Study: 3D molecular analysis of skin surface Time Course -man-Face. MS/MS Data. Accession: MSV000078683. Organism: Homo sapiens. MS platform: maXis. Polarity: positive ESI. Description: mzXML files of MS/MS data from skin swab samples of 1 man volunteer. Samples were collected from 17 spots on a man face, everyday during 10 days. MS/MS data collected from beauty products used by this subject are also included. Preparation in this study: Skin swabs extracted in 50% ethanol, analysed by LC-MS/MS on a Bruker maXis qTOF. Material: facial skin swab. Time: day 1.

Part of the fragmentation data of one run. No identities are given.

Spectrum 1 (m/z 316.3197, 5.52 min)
(316.321, 100)
(314.131, 9)
(308.065, 6)
(308.020, 5)
(301.298, 5)
(301.094, 5)
(300.291, 6)
(286.232, 3)
(284.332, 6)
(283.273, 7)
(283.213, 5)
(279.148, 4)
(271.201, 6)
(265.256, 6)
(261.133, 5)
(244.203, 7)
(241.295, 7)
(237.277, 4)
(227.736, 6)
(224.274, 7)
(220.154, 4)
(203.129, 6)
(135.117, 6)
(129.054, 5)
(123.130, 7)
(115.081, 8)
(107.082, 5)
(101.852, 5)

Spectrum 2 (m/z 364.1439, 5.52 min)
(362.327, 100)
(362.264, 44)
(362.233, 26)
(361.313, 45)
(360.047, 37)
(359.143, 46)
(355.901, 41)
(345.320, 40)
(345.163, 22)
(344.320, 72)
(343.239, 39)
(341.247, 32)
(341.125, 84)
(327.315, 24)
(326.302, 40)
(325.815, 35)
(325.118, 32)
(324.118, 40)
(323.117, 34)
(308.282, 39)
(306.115, 36)
(305.108, 67)
(296.296, 34)
(287.185, 22)
(268.886, 34)
(174.936, 52)
(136.923, 22)
(98.977, 42)

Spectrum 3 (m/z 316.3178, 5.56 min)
(316.318, 100)
(314.262, 16)
(311.730, 18)
(301.225, 49)
(300.283, 19)
(300.149, 13)
(299.166, 12)
(297.311, 11)
(296.245, 19)
(295.279, 23)
(253.962, 7)
(250.259, 17)
(235.209, 31)
(149.061, 22)

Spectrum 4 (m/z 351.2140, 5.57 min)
(349.306, 13)
(349.272, 9)
(349.184, 9)
(349.149, 9)
(348.930, 15)
(348.216, 13)
(331.099, 5)
(314.118, 14)
(313.121, 36)
(312.132, 39)
(311.127, 100)
(311.049, 8)
(311.021, 7)
(304.749, 2)
(299.201, 9)
(288.841, 6)
(285.139, 12)
(265.136, 10)
(260.869, 16)
(239.869, 12)
(205.051, 11)
(192.112, 18)
(191.112, 12)
(175.105, 8)
(167.840, 13)
(142.936, 12)

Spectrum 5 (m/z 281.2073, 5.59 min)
(281.210, 100)
(263.244, 62)
(261.245, 44)
(245.181, 37)
(244.922, 69)
(233.187, 31)
(232.932, 77)
(209.147, 63)
(155.101, 58)
(144.054, 48)
(143.133, 8)
(132.995, 58)
(94.071, 72)

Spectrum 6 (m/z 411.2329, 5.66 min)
(411.229, 100)
(409.694, 16)
(409.271, 23)
(409.211, 22)
(409.094, 18)
(408.334, 30)
(392.441, 21)
(391.106, 41)
(389.199, 14)
(388.175, 31)
(373.071, 13)
(368.159, 14)
(366.450, 11)
(350.109, 12)
(348.179, 32)
(343.136, 20)
(338.045, 25)
(311.126, 22)
(308.292, 14)
(247.239, 23)
(231.106, 22)
(211.086, 16)
(204.909, 18)
(163.139, 26)
(142.931, 24)
(133.098, 21)
(119.082, 28)
(105.071, 21)

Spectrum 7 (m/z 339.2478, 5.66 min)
(339.252, 25)
(337.240, 4)
(337.193, 6)
(337.163, 5)
(337.103, 100)
(331.211, 5)
(323.112, 7)
(321.233, 5)
(320.220, 5)
(317.175, 6)
(315.918, 9)
(303.242, 6)
(301.170, 6)
(299.166, 7)
(279.227, 7)
(271.818, 7)
(249.224, 5)
(243.100, 6)
(223.125, 6)
(222.116, 7)
(168.823, 7)
(153.972, 5)
(149.012, 11)
(146.010, 8)
(139.163, 6)
(132.862, 9)
(115.113, 8)

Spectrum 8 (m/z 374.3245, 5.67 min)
(374.321, 100)
(372.329, 15)
(372.272, 11)
(371.240, 11)
(369.929, 7)
(359.126, 7)
(354.304, 11)
(338.279, 9)
(311.182, 11)
(310.308, 8)
(309.194, 7)
(304.370, 7)
(301.218, 7)
(287.931, 18)
(275.132, 12)
(269.264, 9)
(263.819, 9)
(256.240, 24)
(256.089, 5)
(256.066, 7)
(255.231, 59)
(251.940, 15)
(248.935, 11)
(231.215, 14)
(201.148, 10)
(197.096, 11)
(155.111, 14)
(97.883, 11)

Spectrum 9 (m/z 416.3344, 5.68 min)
(416.334, 100)
(414.389, 18)
(414.336, 21)
(414.254, 17)
(413.393, 15)
(413.286, 18)
(399.224, 16)
(395.316, 13)
(391.224, 22)
(391.050, 18)
(381.316, 14)
(359.092, 22)
(339.246, 21)
(316.134, 22)
(311.133, 27)
(301.111, 26)
(259.309, 15)
(255.185, 26)
(248.941, 18)
(222.965, 18)
(205.094, 16)
(186.099, 19)
(135.083, 26)
(134.108, 23)
(130.997, 22)
(119.088, 22)
(105.071, 25)
(97.103, 26)

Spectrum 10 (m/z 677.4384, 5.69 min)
(677.438, 100)
(674.392, 60)
(655.272, 39)
(640.822, 48)
(636.321, 46)
(634.871, 36)
(612.657, 39)
(612.259, 38)
(610.241, 34)
(608.364, 34)
(599.322, 55)
(592.302, 43)
(579.291, 36)
(521.247, 64)
(465.531, 34)
(452.966, 41)
(437.205, 50)
(427.126, 57)
(411.235, 32)
(391.200, 36)
(363.215, 32)
(359.217, 35)
(344.143, 33)
(296.248, 49)
(292.226, 37)
(284.249, 46)
(203.175, 43)
(118.976, 55)

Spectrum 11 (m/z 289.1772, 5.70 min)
(287.334, 25)
(287.303, 56)
(287.155, 49)
(287.108, 53)
(270.281, 93)
(267.107, 58)
(267.061, 58)
(257.208, 75)
(247.120, 72)
(231.958, 100)
(226.839, 68)
(220.937, 95)
(211.795, 89)
(195.050, 60)
(178.158, 47)
(144.049, 30)
(104.023, 53)
(81.985, 81)

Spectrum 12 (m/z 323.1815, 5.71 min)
(323.182, 100)
(321.258, 15)
(321.187, 19)
(321.153, 24)
(306.105, 13)
(285.273, 22)
(280.186, 23)
(277.716, 18)
(275.304, 25)
(267.269, 16)
(265.185, 22)
(250.183, 30)
(249.189, 19)
(244.284, 15)
(238.895, 21)
(215.174, 16)
(189.172, 28)
(187.122, 22)
(172.123, 22)
(105.065, 18)
(100.915, 12)

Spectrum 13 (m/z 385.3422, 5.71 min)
(385.338, 100)
(383.230, 21)
(371.251, 17)
(370.283, 20)
(369.313, 16)
(369.275, 54)
(366.195, 21)
(365.161, 16)
(364.776, 18)
(359.142, 15)
(351.249, 18)
(347.140, 22)
(343.134, 26)
(342.951, 22)
(341.131, 27)
(323.120, 21)
(320.213, 18)
(305.100, 17)
(290.188, 16)
(255.163, 21)
(250.882, 18)
(241.227, 19)
(201.171, 15)
(200.021, 18)
(195.957, 22)
(171.107, 20)
(157.102, 18)
(93.070, 25)

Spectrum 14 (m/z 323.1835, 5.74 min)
(323.182, 83)
(321.236, 94)
(307.143, 79)
(306.286, 70)
(306.178, 96)
(305.781, 45)
(303.149, 60)
(302.356, 66)
(285.290, 100)
(279.244, 62)
(263.163, 62)
(231.873, 62)
(201.162, 28)
(172.944, 79)
(171.789, 23)
(164.073, 89)
(142.934, 79)

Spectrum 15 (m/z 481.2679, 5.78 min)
(481.266, 100)
(479.282, 15)
(478.786, 12)
(473.799, 15)
(471.740, 11)
(457.280, 14)
(449.322, 13)
(445.311, 12)
(437.167, 13)
(435.301, 16)
(428.192, 16)
(424.219, 17)
(417.246, 12)
(415.013, 11)
(411.121, 15)
(369.183, 19)
(351.708, 15)
(337.280, 13)
(311.133, 13)
(305.151, 17)
(288.989, 20)
(236.147, 14)
(227.202, 13)
(199.163, 15)
(199.020, 13)
(153.839, 12)
(137.119, 17)
(89.025, 15)

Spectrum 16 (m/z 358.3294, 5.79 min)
(358.329, 34)
(356.728, 36)
(356.296, 23)
(356.190, 39)
(341.320, 23)
(340.317, 72)
(339.248, 32)
(325.359, 16)
(323.320, 64)
(322.309, 100)
(305.289, 18)
(296.762, 24)
(294.203, 30)
(287.206, 47)
(285.091, 28)
(279.264, 40)
(275.195, 23)
(271.168, 25)
(256.261, 27)
(255.223, 31)
(249.101, 18)
(241.143, 30)
(240.239, 43)
(236.848, 26)
(143.000, 39)
(130.051, 41)
(129.062, 33)
(122.021, 36)

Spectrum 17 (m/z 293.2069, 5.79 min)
(293.210, 100)
(291.362, 2)
(291.182, 18)
(289.788, 7)
(286.124, 14)
(276.219, 16)
(275.202, 11)
(275.175, 6)
(259.203, 9)
(231.173, 9)
(226.953, 16)
(223.132, 14)
(215.107, 5)
(215.086, 4)
(195.092, 8)
(183.101, 21)
(151.109, 10)
(135.928, 12)

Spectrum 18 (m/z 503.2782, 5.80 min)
(503.284, 100)
(501.324, 33)
(501.309, 28)
(501.293, 36)
(501.147, 27)
(500.291, 35)
(497.114, 27)
(483.177, 29)
(474.740, 12)
(459.278, 35)
(449.322, 28)
(445.479, 51)
(437.250, 27)
(426.743, 45)
(423.338, 24)
(391.157, 19)
(385.806, 27)
(382.957, 35)
(349.264, 27)
(348.183, 39)
(333.755, 32)
(286.932, 14)
(277.110, 35)
(269.173, 54)
(199.160, 28)
(161.129, 43)
(156.079, 35)
(111.043, 47)

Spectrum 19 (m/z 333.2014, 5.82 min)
(333.203, 100)
(331.251, 22)
(331.167, 19)
(316.201, 27)
(315.186, 15)
(313.031, 19)
(296.264, 19)
(286.278, 14)
(280.352, 27)
(274.188, 15)
(273.783, 3)
(267.157, 29)
(265.136, 19)
(221.191, 11)
(216.199, 9)
(166.144, 16)
(152.996, 28)
(120.072, 21)
(107.086, 12)
(107.049, 22)

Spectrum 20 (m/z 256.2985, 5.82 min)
(256.299, 100)
(247.210, 18)
(239.209, 36)
(238.188, 24)
(237.188, 39)
(221.155, 23)
(219.210, 35)
(219.168, 39)
(215.205, 18)
(214.048, 29)
(204.185, 43)
(193.200, 8)
(163.141, 20)
(137.100, 27)
(135.113, 24)
(121.091, 38)
(107.965, 26)

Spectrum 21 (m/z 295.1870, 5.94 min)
(295.188, 100)
(293.213, 7)
(293.111, 6)
(291.893, 6)
(284.192, 8)
(278.211, 2)
(277.209, 6)
(276.885, 3)
(275.205, 12)
(265.973, 7)
(257.249, 5)
(255.239, 4)
(251.214, 4)
(237.216, 6)
(220.003, 4)
(204.001, 5)
(203.189, 5)
(192.143, 5)
(187.223, 3)
(168.981, 7)
(163.149, 5)
(163.108, 4)
(140.067, 5)
(124.157, 6)
(123.873, 6)
(112.034, 5)
(99.868, 4)

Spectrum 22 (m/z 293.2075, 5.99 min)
(293.210, 100)
(291.220, 16)
(291.188, 27)
(291.152, 23)
(291.115, 20)
(275.199, 21)
(271.102, 20)
(258.195, 16)
(254.835, 8)
(252.256, 15)
(251.097, 22)
(247.173, 16)
(245.221, 9)
(237.231, 8)
(219.215, 14)
(205.162, 19)
(193.118, 24)
(171.120, 22)
(167.172, 21)
(155.103, 16)
(79.021, 19)

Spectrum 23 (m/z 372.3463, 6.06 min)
(372.352, 100)
(370.348, 45)
(338.319, 44)
(337.331, 23)
(336.327, 95)
(335.747, 22)
(334.253, 28)
(319.288, 23)
(315.890, 23)
(315.190, 22)
(311.129, 33)
(308.191, 37)
(305.204, 28)
(291.311, 28)
(288.279, 22)
(279.212, 41)
(275.872, 23)
(268.263, 27)
(267.237, 28)
(265.165, 25)
(253.209, 23)
(232.200, 28)
(195.106, 23)
(163.045, 26)
(129.091, 34)
(123.112, 23)
(111.989, 21)
(86.986, 26)

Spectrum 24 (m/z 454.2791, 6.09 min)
(454.281, 100)
(452.301, 7)
(452.229, 7)
(451.810, 6)
(451.307, 6)
(420.713, 6)
(414.146, 7)
(413.134, 7)
(412.171, 6)
(411.151, 7)
(399.188, 17)
(399.162, 14)
(397.115, 6)
(394.158, 11)
(393.159, 9)
(388.225, 10)
(387.153, 7)
(371.140, 6)
(361.177, 8)
(351.137, 10)
(318.193, 7)
(243.164, 8)
(225.153, 8)
(210.121, 7)
(192.002, 6)
(187.997, 6)
(162.991, 7)
(126.042, 7)

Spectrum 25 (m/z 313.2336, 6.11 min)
(313.235, 100)
(311.245, 9)
(311.203, 7)
(298.296, 10)
(296.282, 6)
(292.985, 6)
(288.242, 10)
(278.290, 7)
(275.188, 8)
(270.183, 2)
(266.993, 6)
(265.220, 8)
(252.221, 10)
(251.245, 9)
(222.968, 9)
(211.028, 6)
(208.862, 5)
(192.005, 5)
(162.009, 9)
(109.106, 9)
(108.091, 11)

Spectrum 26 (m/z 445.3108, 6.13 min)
(445.314, 100)
(443.461, 4)
(443.389, 5)
(443.344, 4)
(443.333, 3)
(443.317, 6)
(443.303, 4)
(443.289, 4)
(443.234, 3)
(443.176, 4)
(410.746, 5)
(409.267, 5)
(397.166, 4)
(389.344, 6)
(388.010, 6)
(383.776, 3)
(344.283, 4)
(336.243, 4)
(335.098, 4)
(329.374, 4)
(321.843, 4)
(305.374, 5)
(297.249, 5)
(289.345, 4)
(273.102, 4)
(209.121, 5)
(182.901, 6)
(95.083, 6)

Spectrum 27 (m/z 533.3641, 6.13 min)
(533.365, 100)
(531.359, 13)
(530.378, 6)
(530.177, 7)
(518.723, 6)
(517.279, 6)
(510.142, 7)
(498.850, 7)
(496.288, 8)
(490.308, 7)
(485.485, 10)
(472.302, 7)
(471.281, 7)
(467.169, 7)
(446.260, 6)
(445.323, 6)
(401.191, 6)
(399.179, 15)
(394.166, 8)
(379.832, 7)
(277.156, 7)
(269.212, 7)
(247.111, 7)
(227.197, 7)
(216.194, 7)
(207.100, 7)
(188.100, 8)
(138.833, 6)

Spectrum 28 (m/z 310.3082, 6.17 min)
(310.312, 100)
(308.222, 14)
(295.258, 14)
(293.206, 9)
(281.313, 11)
(280.295, 16)
(278.991, 9)
(277.222, 7)
(275.300, 9)
(266.892, 9)
(239.228, 13)
(236.251, 7)
(227.046, 13)
(153.092, 17)
(149.131, 12)
(143.188, 14)
(131.090, 15)

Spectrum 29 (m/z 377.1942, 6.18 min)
(375.261, 8)
(375.138, 6)
(346.191, 8)
(339.155, 7)
(337.192, 8)
(335.211, 8)
(332.103, 6)
(331.218, 8)
(319.344, 6)
(316.205, 5)
(313.235, 2)
(311.241, 6)
(300.045, 4)
(300.000, 3)
(299.250, 4)
(298.795, 5)
(298.243, 30)
(297.240, 100)
(296.871, 6)
(272.330, 2)
(264.203, 5)
(263.124, 6)
(231.267, 8)
(198.966, 7)
(163.075, 7)
(161.959, 3)
(146.980, 9)

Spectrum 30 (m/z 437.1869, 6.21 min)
(437.187, 93)
(434.750, 36)
(434.250, 18)
(422.226, 20)
(421.257, 19)
(421.216, 39)
(417.334, 18)
(416.153, 17)
(383.280, 19)
(357.242, 24)
(342.258, 45)
(341.265, 100)
(310.315, 15)
(309.239, 21)
(308.180, 16)
(283.725, 15)
(279.187, 17)
(261.164, 21)
(243.178, 20)
(241.150, 32)
(225.154, 18)
(224.895, 21)
(224.107, 16)
(223.134, 17)
(197.118, 22)
(144.997, 15)
(139.041, 16)
(112.048, 20)

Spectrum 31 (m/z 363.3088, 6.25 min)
(363.305, 100)
(361.345, 23)
(361.254, 24)
(360.334, 24)
(348.305, 20)
(344.224, 30)
(323.069, 25)
(320.288, 25)
(319.213, 30)
(317.204, 24)
(291.182, 30)
(269.820, 28)
(257.248, 28)
(234.922, 21)
(233.092, 24)
(213.213, 27)
(209.118, 22)
(201.866, 19)
(195.121, 80)
(195.000, 31)
(178.104, 22)
(177.115, 28)
(151.094, 29)
(145.018, 39)
(133.098, 38)
(133.081, 22)
(112.027, 29)
(108.075, 23)

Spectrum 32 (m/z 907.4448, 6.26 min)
(907.441, 44)
(904.383, 17)
(903.503, 19)
(865.411, 18)
(710.404, 20)
(705.421, 16)
(655.317, 20)
(637.290, 16)
(545.175, 16)
(523.348, 17)
(503.207, 16)
(488.238, 59)
(487.232, 100)
(465.247, 35)
(463.176, 19)
(440.661, 16)
(407.164, 19)
(386.292, 35)
(385.291, 92)
(357.232, 17)
(341.276, 16)
(340.165, 16)
(339.157, 53)
(338.312, 17)
(334.152, 20)
(301.937, 20)
(169.051, 20)
(142.945, 18)

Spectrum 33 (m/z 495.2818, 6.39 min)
(495.285, 100)
(493.778, 9)
(493.316, 14)
(493.283, 16)
(493.277, 21)
(479.274, 14)
(477.346, 11)
(471.277, 17)
(463.442, 16)
(460.333, 10)
(459.368, 10)
(451.172, 14)
(419.232, 9)
(401.167, 9)
(383.129, 12)
(371.167, 10)
(289.162, 16)
(244.231, 13)
(238.155, 12)
(233.156, 10)
(227.203, 24)
(208.020, 11)
(188.111, 10)
(121.058, 14)

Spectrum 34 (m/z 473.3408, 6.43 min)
(473.345, 100)
(471.336, 8)
(471.289, 10)
(470.923, 6)
(470.379, 8)
(470.237, 5)
(458.473, 6)
(455.380, 4)
(455.286, 4)
(453.352, 5)
(451.134, 5)
(448.180, 4)
(436.356, 6)
(410.202, 4)
(409.155, 4)
(408.149, 5)
(403.234, 6)
(400.246, 4)
(397.278, 4)
(357.205, 5)
(355.260, 4)
(336.134, 5)
(335.164, 4)
(335.113, 5)
(306.025, 5)
(227.207, 4)
(222.980, 6)
(201.058, 6)

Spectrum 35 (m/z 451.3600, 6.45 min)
(451.363, 50)
(449.281, 22)
(449.250, 24)
(448.382, 24)
(431.265, 33)
(407.324, 34)
(381.104, 28)
(363.310, 26)
(339.165, 20)
(301.287, 31)
(301.152, 23)
(285.828, 22)
(283.175, 100)
(265.162, 25)
(257.251, 20)
(239.148, 24)
(234.148, 22)
(228.208, 51)
(227.194, 37)
(221.141, 50)
(213.225, 33)
(177.113, 22)
(153.050, 21)
(147.118, 20)
(133.085, 33)
(129.052, 27)
(111.117, 28)
(92.939, 27)

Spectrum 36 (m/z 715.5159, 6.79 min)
(715.523, 14)
(713.440, 7)
(713.366, 9)
(708.405, 5)
(706.738, 4)
(670.722, 4)
(661.046, 5)
(651.449, 8)
(650.456, 39)
(649.448, 100)
(642.374, 4)
(598.678, 5)
(506.780, 5)
(433.388, 4)
(383.177, 7)
(377.269, 4)
(359.251, 4)
(353.217, 7)
(301.268, 6)
(296.107, 4)
(267.181, 5)
(249.158, 4)
(229.051, 5)
(221.147, 5)
(207.042, 4)
(177.112, 7)
(133.086, 8)
(100.019, 5)

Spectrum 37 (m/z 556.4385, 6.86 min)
(553.998, 58)
(553.890, 53)
(553.834, 48)
(553.330, 78)
(540.395, 84)
(539.411, 64)
(536.501, 69)
(530.328, 44)
(520.315, 47)
(515.320, 52)
(447.741, 64)
(421.247, 52)
(420.982, 45)
(418.267, 51)
(411.380, 56)
(393.210, 47)
(327.026, 44)
(317.214, 55)
(302.961, 44)
(241.152, 44)
(240.760, 45)
(197.191, 100)
(189.114, 42)
(178.120, 49)
(168.033, 42)
(142.936, 49)
(132.945, 45)
(127.148, 68)

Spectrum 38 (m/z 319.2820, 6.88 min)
(319.285, 29)
(317.209, 47)
(317.145, 9)
(317.090, 7)
(301.180, 10)
(300.242, 10)
(299.167, 15)
(281.210, 14)
(257.246, 10)
(246.764, 9)
(208.210, 14)
(207.208, 17)
(204.012, 9)
(187.787, 11)
(170.197, 17)
(169.199, 26)
(153.102, 15)
(152.098, 15)
(151.095, 100)
(148.934, 8)
(133.088, 29)
(121.095, 13)
(113.130, 10)

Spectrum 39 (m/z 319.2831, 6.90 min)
(319.280, 44)
(317.236, 25)
(317.206, 100)
(317.165, 20)
(317.137, 30)
(316.124, 38)
(315.738, 32)
(297.180, 32)
(263.324, 23)
(261.187, 19)
(245.190, 24)
(223.137, 31)
(219.236, 18)
(219.189, 43)
(208.937, 24)
(169.199, 33)
(153.104, 10)
(151.095, 59)
(142.168, 10)
(133.082, 39)
(90.061, 5)

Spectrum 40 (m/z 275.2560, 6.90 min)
(273.255, 90)
(273.188, 39)
(225.125, 71)
(151.114, 47)
(109.095, 100)

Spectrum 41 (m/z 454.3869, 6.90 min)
(454.388, 100)
(451.764, 11)
(451.295, 8)
(435.371, 7)
(428.213, 5)
(413.199, 6)
(408.133, 8)
(386.197, 8)
(385.179, 8)
(383.188, 12)
(379.402, 8)
(379.259, 8)
(367.217, 8)
(340.182, 5)
(323.237, 7)
(311.365, 7)
(297.242, 8)
(296.758, 7)
(280.159, 9)
(277.213, 9)
(264.728, 8)
(229.171, 7)
(200.238, 10)
(76.025, 10)

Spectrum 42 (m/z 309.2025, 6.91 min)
(309.203, 100)
(307.217, 5)
(307.191, 2)
(294.254, 2)
(282.118, 3)
(272.882, 3)
(271.260, 2)
(268.200, 2)
(267.196, 4)
(267.100, 3)
(261.863, 2)
(253.203, 3)
(247.994, 3)
(242.220, 3)
(234.099, 2)
(221.150, 3)
(181.118, 2)
(164.921, 3)
(150.938, 3)
(146.913, 3)
(141.943, 2)
(140.109, 3)
(137.131, 2)
(135.117, 2)
(123.075, 2)
(111.125, 2)
(111.041, 3)
(98.015, 3)

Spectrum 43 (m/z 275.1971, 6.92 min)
(273.092, 89)
(259.931, 77)
(209.153, 100)
(95.087, 100)
(83.887, 98)

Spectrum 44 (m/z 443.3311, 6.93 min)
(443.333, 100)
(441.368, 17)
(441.214, 8)
(440.465, 8)
(440.360, 10)
(440.319, 9)
(439.188, 5)
(435.974, 8)
(427.364, 9)
(426.324, 8)
(424.325, 7)
(413.296, 10)
(409.255, 11)
(401.227, 7)
(396.675, 6)
(396.223, 10)
(387.222, 10)
(385.177, 3)
(373.275, 7)
(359.221, 15)
(300.204, 6)
(224.901, 11)
(199.148, 8)
(145.093, 8)
(89.119, 5)

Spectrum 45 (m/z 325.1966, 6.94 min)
(325.197, 100)
(323.337, 8)
(323.268, 41)
(323.161, 9)
(322.268, 16)
(309.247, 3)
(309.100, 2)
(307.267, 9)
(303.690, 4)
(297.987, 4)
(293.231, 8)
(285.280, 13)
(283.203, 6)
(283.163, 5)
(278.184, 6)
(277.180, 8)
(268.201, 5)
(267.175, 9)
(246.786, 14)
(235.197, 7)
(193.084, 9)
(149.126, 4)
(145.883, 8)
(137.024, 9)
(118.088, 10)
(85.094, 3)

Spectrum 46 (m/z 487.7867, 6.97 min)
(487.785, 100)
(485.372, 14)
(485.281, 8)
(483.488, 8)
(481.254, 6)
(476.446, 9)
(428.205, 9)
(427.208, 17)
(385.341, 7)
(350.743, 6)
(321.229, 8)
(315.873, 10)
(301.848, 10)
(300.201, 9)
(295.238, 13)
(280.270, 12)
(258.192, 10)
(255.229, 13)
(223.141, 11)
(216.062, 9)
(210.124, 10)
(181.988, 7)
(165.003, 9)
(163.106, 9)

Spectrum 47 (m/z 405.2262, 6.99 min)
(403.334, 5)
(403.254, 3)
(403.209, 3)
(341.162, 3)
(339.246, 4)
(337.204, 5)
(330.864, 3)
(328.280, 4)
(327.283, 4)
(326.271, 22)
(326.174, 3)
(325.317, 5)
(325.271, 100)
(325.007, 6)
(305.207, 4)
(297.170, 4)
(291.166, 4)
(279.146, 5)
(278.314, 4)
(274.294, 3)
(270.150, 3)
(247.305, 4)
(239.080, 4)
(233.972, 3)
(211.143, 3)
(203.782, 5)
(164.091, 4)
(103.043, 8)

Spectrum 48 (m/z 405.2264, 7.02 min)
(405.223, 15)
(403.302, 4)
(402.393, 5)
(402.256, 5)
(397.290, 6)
(369.237, 4)
(335.255, 3)
(329.172, 4)
(328.728, 5)
(328.107, 4)
(327.289, 4)
(327.246, 3)
(326.886, 3)
(326.275, 29)
(325.825, 4)
(325.271, 100)
(325.176, 4)
(302.134, 5)
(291.223, 3)
(280.160, 4)
(279.158, 3)
(270.969, 4)
(218.018, 4)
(217.031, 5)
(139.002, 4)
(132.131, 5)
(110.033, 5)
(109.064, 4)

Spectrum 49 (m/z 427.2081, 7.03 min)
(427.210, 100)
(425.298, 3)
(425.269, 5)
(425.215, 5)
(421.240, 3)
(408.318, 6)
(406.940, 3)
(398.274, 4)
(395.748, 3)
(394.676, 5)
(365.034, 4)
(347.296, 3)
(347.259, 3)
(339.851, 4)
(326.994, 3)
(324.314, 4)
(311.273, 3)
(297.259, 3)
(264.281, 3)
(249.183, 4)
(231.873, 4)
(221.991, 5)
(219.832, 3)
(198.067, 3)
(175.147, 5)
(153.995, 3)
(142.936, 8)
(138.058, 4)

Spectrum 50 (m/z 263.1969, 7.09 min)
(263.195, 100)
(261.107, 21)
(257.792, 16)
(247.198, 22)
(231.031, 4)
(223.197, 21)
(200.880, 9)
(188.078, 17)
(183.009, 23)
(122.074, 19)
(121.102, 31)

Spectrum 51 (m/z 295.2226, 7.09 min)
(293.241, 48)
(293.208, 93)
(279.257, 49)
(269.098, 35)
(257.185, 100)
(252.192, 68)
(251.199, 65)
(249.220, 38)
(241.112, 42)
(235.127, 65)
(234.913, 59)
(217.944, 32)
(215.179, 49)
(195.072, 52)
(193.195, 46)
(158.961, 34)
(153.146, 38)
(151.145, 55)
(109.106, 44)
(97.063, 54)
